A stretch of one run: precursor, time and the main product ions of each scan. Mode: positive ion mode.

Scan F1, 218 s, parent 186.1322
186.128 79
182.123 14
181.125 24
177.017 5
164.114 10
163.114 100
161.961 8
147.050 6
145.104 20
144.067 7
135.058 7
127.092 14
125.038 6
99.063 7
97.986 10
95.018 6

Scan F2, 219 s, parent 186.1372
181.124 51
168.120 4
164.115 10
163.115 100
146.099 6
145.102 13
130.054 3
127.092 14
121.060 6
113.025 5
96.024 6
93.036 14
84.962 5

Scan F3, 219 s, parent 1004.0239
945.984 15
945.044 15
944.988 19
944.748 7
943.984 100
901.876 7
831.965 7
816.908 26
813.984 10
789.717 11
763.971 6
670.759 7
644.007 16
571.090 11
567.015 9
457.874 21
293.837 17
271.924 12
249.070 12
84.084 19
83.057 27

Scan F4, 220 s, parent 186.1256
182.127 31
181.131 13
179.051 13
164.111 15
163.115 100
163.053 9
163.000 8
145.104 12
141.964 11
127.092 20
97.984 9
93.037 5

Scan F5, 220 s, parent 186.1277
186.130 100
182.120 4
181.949 6
181.124 54
164.120 19
163.943 3
163.153 7
163.114 96
162.922 5
159.009 7
158.013 6
145.106 6
135.082 6
129.094 7
127.094 13
125.022 5
93.038 11
89.043 8
75.026 8

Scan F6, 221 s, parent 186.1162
181.947 6
181.126 60
178.012 7
164.044 2
163.943 12
163.867 6
163.113 100
145.113 8
139.074 9
127.088 20
125.033 8
120.976 12

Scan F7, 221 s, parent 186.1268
186.129 66
183.119 8
182.129 13
181.127 43
178.125 3
177.201 3
174.818 5
170.970 6
169.126 10
163.114 100
162.003 6
149.096 6
146.104 5
145.103 24
127.093 9
113.962 5
107.054 11
99.058 11
89.044 8
75.026 7

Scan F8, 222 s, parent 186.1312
186.129 82
182.131 5
182.049 6
181.124 40
180.007 6
174.927 7
167.106 6
164.114 6
163.962 3
163.115 100
163.076 7
162.096 6
159.007 8
146.102 6
145.105 10
140.998 9
132.033 6
127.089 6
111.123 10
93.034 6
79.021 5

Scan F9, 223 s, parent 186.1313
186.131 54
183.119 5
181.127 46
177.010 9
175.175 6
173.215 6
169.118 8
166.122 6
165.125 11
163.116 100
163.086 7
161.973 8
161.100 8
145.107 17
135.085 11
127.093 9
99.060 8

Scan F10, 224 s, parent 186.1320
186.131 100
181.123 35
170.094 8
164.118 11
163.114 87
145.104 37
140.139 4
128.097 3
127.095 4
125.987 5
125.037 8
114.969 5
93.035 9
78.002 3

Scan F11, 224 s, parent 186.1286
186.130 74
183.135 5
182.121 8
181.947 4
181.918 4
181.124 40
164.115 15
163.966 4
163.114 100
162.006 6
145.103 12
142.084 6
127.091 7
125.037 6
107.052 5
98.989 6
93.038 4

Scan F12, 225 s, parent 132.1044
132.103 100
90.977 14
86.099 26

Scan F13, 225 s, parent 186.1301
186.132 92
183.127 5
182.125 4
181.945 6
181.126 35
177.999 4
177.021 5
167.116 3
164.119 9
163.115 100
161.103 5
159.972 3
146.106 10
145.112 5
127.089 9
117.074 5
116.080 7
113.031 4
99.067 10
89.038 4
77.009 3

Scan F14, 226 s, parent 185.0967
185.098 3
182.122 5
181.125 34
163.113 100
161.099 7
145.103 24
139.993 8
135.082 7
127.096 19
117.073 10
79.022 7

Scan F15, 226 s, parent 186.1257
186.129 64
182.128 4
181.125 38
181.047 4
181.012 3
179.952 3
176.021 3
165.116 5
164.119 9
163.114 100
146.106 4
135.085 5
127.091 3
125.042 3
121.066 6
89.042 9
88.952 5

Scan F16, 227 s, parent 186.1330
186.130 100
181.123 32
181.014 7
167.108 8
164.115 22
163.115 70
146.966 7
145.105 31
145.084 10
116.997 10

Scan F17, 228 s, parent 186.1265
186.130 95
182.125 14
181.125 27
164.111 3
163.114 100
162.003 4
145.103 18
135.074 3
127.093 6
107.051 5
99.063 4
95.878 2
95.017 4
91.056 4
89.040 5
79.022 5

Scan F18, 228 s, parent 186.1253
182.122 7
181.946 5
181.124 52
164.116 17
163.115 100
161.098 4
146.113 5
145.108 8
127.093 7
115.056 2
108.050 10
107.048 5
105.937 5
83.086 6
79.020 5

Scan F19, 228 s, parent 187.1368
182.130 3
181.804 3
181.122 44
164.115 19
163.114 100
145.104 16
144.004 6
134.010 6
127.093 6
109.070 6
108.050 6

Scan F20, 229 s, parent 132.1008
132.100 100
86.094 28

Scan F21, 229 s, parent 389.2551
389.254 100
387.229 13
360.244 17
340.022 11
331.230 11
328.841 9
327.108 10
323.146 13
321.103 7
306.024 13
295.111 13
287.131 14
266.887 7
258.992 18
251.918 12
230.992 15
190.111 6
177.015 10

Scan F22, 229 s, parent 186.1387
182.141 7
182.121 8
181.124 35
180.018 6
167.019 6
164.119 28
163.936 8
163.115 100
147.086 6
145.924 4
127.092 21
121.063 7
115.059 8
114.974 11
97.994 7
93.035 10

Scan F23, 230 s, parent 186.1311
186.130 100
182.137 7
181.124 82
165.115 13
164.111 10
163.115 92
162.806 5
150.100 8
145.108 20
127.091 8
102.970 8
99.064 9
93.041 9
79.022 9

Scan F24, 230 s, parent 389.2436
389.246 100
387.189 6
373.185 9
367.195 12
357.045 12
355.169 7
349.029 8
328.956 7
325.848 10
313.090 15
268.046 14
234.825 3
215.261 6
149.024 14
143.073 12
115.074 14
98.986 17

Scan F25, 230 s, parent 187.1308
187.133 5
183.121 6
182.130 14
181.128 25
169.121 9
163.114 100
161.096 9
145.106 22
140.139 3
128.098 8
127.096 9
121.068 4
89.040 9

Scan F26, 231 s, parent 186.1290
186.129 75
182.125 3
181.125 40
169.986 3
168.968 4
164.120 3
163.114 100
163.079 3
152.023 4
146.104 3
145.104 15
143.086 3
127.087 5
125.033 4
117.983 5
107.050 2
99.065 3
95.014 5
93.036 8

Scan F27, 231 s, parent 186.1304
186.130 86
182.126 4
181.124 60
164.116 17
163.115 100
162.063 3
145.103 11
139.076 4
127.089 4
125.032 2
85.099 4

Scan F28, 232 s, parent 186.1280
186.131 77
182.118 3
181.124 20
180.996 3
178.014 3
170.989 3
165.115 5
164.119 7
163.113 100
161.096 5
146.099 4
145.102 19
135.079 2
128.944 4
128.095 4
125.055 6
121.072 6
99.059 6
78.008 4

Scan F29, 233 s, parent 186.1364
182.122 6
181.124 31
165.124 7
164.117 14
163.114 100
145.104 21
129.968 5
127.093 16
107.052 13
99.059 5
93.032 4
89.043 2
80.018 5
75.025 6

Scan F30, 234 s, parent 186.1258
182.122 3
181.124 35
176.024 3
164.114 8
163.114 100
145.105 21
127.095 14
125.032 7
117.077 3
99.060 3
93.036 4

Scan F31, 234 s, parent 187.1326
187.134 11
183.005 3
182.123 5
181.949 4
181.125 32
177.024 4
171.107 4
165.115 14
164.118 16
163.173 2
163.116 100
162.819 3
161.098 4
145.102 17
128.954 4
127.096 5
111.116 6
99.063 5
79.023 11
75.027 2

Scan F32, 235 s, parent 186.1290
186.132 100
182.126 5
181.125 71
181.006 5
179.982 5
173.007 5
169.983 6
164.117 14
164.019 3
163.115 96
162.999 4
162.108 5
162.015 5
145.103 23
144.984 3
127.095 20
125.035 8
107.052 7
99.067 6
84.960 6
75.024 6

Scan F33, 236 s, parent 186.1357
182.123 4
181.126 33
165.105 4
164.115 19
163.116 100
146.111 5
145.930 5
145.100 16
127.095 8
123.120 6
121.066 5
119.071 6
107.051 5

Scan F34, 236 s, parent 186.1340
186.130 60
183.130 2
182.123 5
181.126 22
164.113 10
163.114 100
146.096 3
145.103 5
142.119 3
127.095 11

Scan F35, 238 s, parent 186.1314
186.132 52
182.138 3
182.122 3
181.129 39
164.114 14
163.113 100
161.093 3
145.106 7
127.095 14
122.013 2
107.049 3
105.930 3
99.061 11

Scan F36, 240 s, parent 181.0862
181.084 100
176.979 31
169.984 26
163.074 55
135.083 28
120.981 22
116.927 13

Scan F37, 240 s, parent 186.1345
182.132 4
181.125 22
164.117 12
163.114 100
145.104 18
127.095 6
113.026 8
105.033 5
93.037 10

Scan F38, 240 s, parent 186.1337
186.130 90
181.124 27
180.017 2
177.023 4
164.118 17
163.115 100
146.105 7
145.105 9
135.085 8
128.099 4
127.099 11
125.034 3
107.054 12
99.063 12

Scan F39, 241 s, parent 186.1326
186.132 64
182.129 5
181.953 3
181.128 36
164.118 13
163.115 100
162.009 3
145.103 14
127.094 4
125.038 3
114.972 4
107.052 7

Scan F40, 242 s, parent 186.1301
186.131 55
184.129 4
183.113 8
182.123 4
181.124 32
164.121 23
163.116 100
162.988 4
153.957 3
145.103 18
141.048 4
127.089 5
99.062 8
97.991 4
93.036 4
89.040 4
79.020 3

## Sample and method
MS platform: maXis
Run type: blank
Data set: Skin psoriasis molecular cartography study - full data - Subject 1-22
